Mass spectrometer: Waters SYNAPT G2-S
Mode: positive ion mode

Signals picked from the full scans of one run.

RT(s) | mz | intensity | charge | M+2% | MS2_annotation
660 | 542.249 | 1.5e4 | - | - |
666 | 511.300 | 5.2e4 | - | - |
666 | 471.307 | 2.2e4 | - | - |
666 | 671.336 | 1.6e4 | - | - |
666 | 453.297 | 1.6e4 | - | - |
666 | 417.279 | 1.1e4 | - | - |
666 | 461.307 | 1.0e4 | - | - |
669 | 489.316 | 2.2e4 | - | - |
669 | 491.330 | 1.0e4 | - | - |
674 | 355.262 | 4.8e5 | - | - |
674 | 373.272 | 2.0e5 | - | - |
674 | 159.117 | 1.9e4 | - | - |
678 | 441.150 | 3.1e4 | - | - |
678 | 505.260 | 1.6e4 | - | - |
678 | 391.207 | 9.0e3 | - | - |
683 | 301.215 | 4.0e4 | - | - |
683 | 473.322 | 2.0e4 | - | - |
687 | 455.313 | 2.9e4 | - | - |
687 | 439.317 | 1.7e4 | - | - |
687 | 457.328 | 1.2e4 | - | - |
687 | 411.323 | 1.2e4 | - | - |
690 | 240.231 | 7.1e5 | - | - |
690 | 464.281 | 5.2e5 | 1 | - |
690 | 355.262 | 9.4e4 | - | - |
690 | 522.283 | 8.4e4 | - | - |
690 | 544.265 | 5.8e4 | - | - |
690 | 425.155 | 3.3e4 | - | - |
690 | 339.267 | 1.5e4 | - | - |
696 | 413.303 | 1.5e4 | - | - |
699 | 105.070 | 4.6e4 | - | - |
708 | 839.456 | 6.3e4 | - | - |
708 | 839.657 | 5.6e4 | - | - |
708 | 839.256 | 4.5e4 | - | - |
708 | 839.857 | 3.5e4 | - | - |
708 | 839.054 | 2.3e4 | 1 | - |
708 | 411.287 | 1.5e4 | - | - |
708 | 487.301 | 1.1e4 | - | - |
708 | 429.297 | 1.1e4 | - | - |
713 | 389.192 | 4.3e4 | - | - |
713 | 359.218 | 3.1e4 | - | - |
713 | 475.138 | 3.1e4 | 1 | 16 |
713 | 615.350 | 2.4e4 | 1 | - |
713 | 395.329 | 1.9e4 | - | - |
713 | 534.316 | 1.2e4 | - | - |
713 | 655.341 | 1.1e4 | 1 | - |
713 | 445.292 | 1.1e4 | 1 | - |
713 | 556.298 | 9.5e3 | - | - |
717 | 212.970 | 1.2e4 | - | - |
720 | 119.086 | 2.8e5 | - | - |
720 | 337.234 | 2.7e4 | - | - |
720 | 316.320 | 2.6e4 | - | - |
720 | 133.065 | 1.6e4 | - | - |
725 | 268.263 | 6.0e5 | - | - |
725 | 393.308 | 4.4e5 | - | - |
725 | 662.326 | 2.6e4 | - | - |
725 | 492.306 | 1.1e4 | - | - |
725 | 279.093 | 9.1e3 | 1 | - |
725 | 335.219 | 8.9e3 | - | - |
725 | 466.351 | 8.8e3 | - | - |
729 | 385.234 | 7.6e4 | - | - |
729 | 361.234 | 3.7e4 | - | - |
729 | 327.231 | 2.1e4 | - | - |
729 | 526.311 | 1.6e4 | 1 | - |
729 | 397.161 | 1.3e4 | 1 | - |
729 | 383.218 | 8.8e3 | - | - |
734 | 518.322 | 7.5e5 | 1 | - | LPC 18:3, C26H48NO7P [M+H]+
734 | 564.304 | 4.1e5 | 1 | - |
734 | 540.304 | 1.7e5 | - | - |
734 | 490.289 | 7.6e4 | - | - |
734 | 505.230 | 5.0e4 | - | - |
734 | 500.311 | 2.5e4 | 1 | - |
734 | 463.303 | 1.8e4 | 1 | - |
734 | 221.081 | 1.6e4 | - | - |
734 | 613.334 | 1.4e4 | - | - |
738 | 341.304 | 6.6e4 | 1 | - |
738 | 623.314 | 3.7e4 | - | - |
738 | 425.344 | 3.2e4 | - | - |
738 | 583.321 | 2.6e4 | - | - |
738 | 558.419 | 1.8e4 | - | - |
738 | 397.309 | 1.8e4 | - | - |
738 | 506.322 | 1.8e4 | - | - |
743 | 516.304 | 7.9e5 | - | - |
743 | 688.342 | 2.2e5 | - | - |
743 | 497.331 | 2.9e4 | - | - |
743 | 332.330 | 2.5e4 | - | - |
743 | 687.329 | 8.8e3 | - | - |
746 | 361.273 | 5.9e5 | - | - |
746 | 590.319 | 5.4e5 | - | - |
746 | 502.291 | 5.3e5 | - | - |
746 | 524.273 | 1.4e5 | - | - |
746 | 478.292 | 9.6e4 | 1 | - |
746 | 538.348 | 1.9e4 | - | - |
746 | 299.200 | 1.6e4 | - | - |
746 | 482.322 | 1.1e4 | - | - |
750 | 568.339 | 9.1e6 | - | - |
750 | 526.290 | 1.8e6 | - | - | LPE 22:6, C27H44NO7P [M+H]+
750 | 385.272 | 1.6e5 | 1 | - |
755 | 520.339 | 8.5e6 | 1 | 8 | LPC 18:2, C26H50NO7P [M+H]+
755 | 544.337 | 1.3e6 | 1 | 4 | LPC 20:4, C28H50NO7P [M+H]+
755 | 502.327 | 5.5e5 | 1 | - |
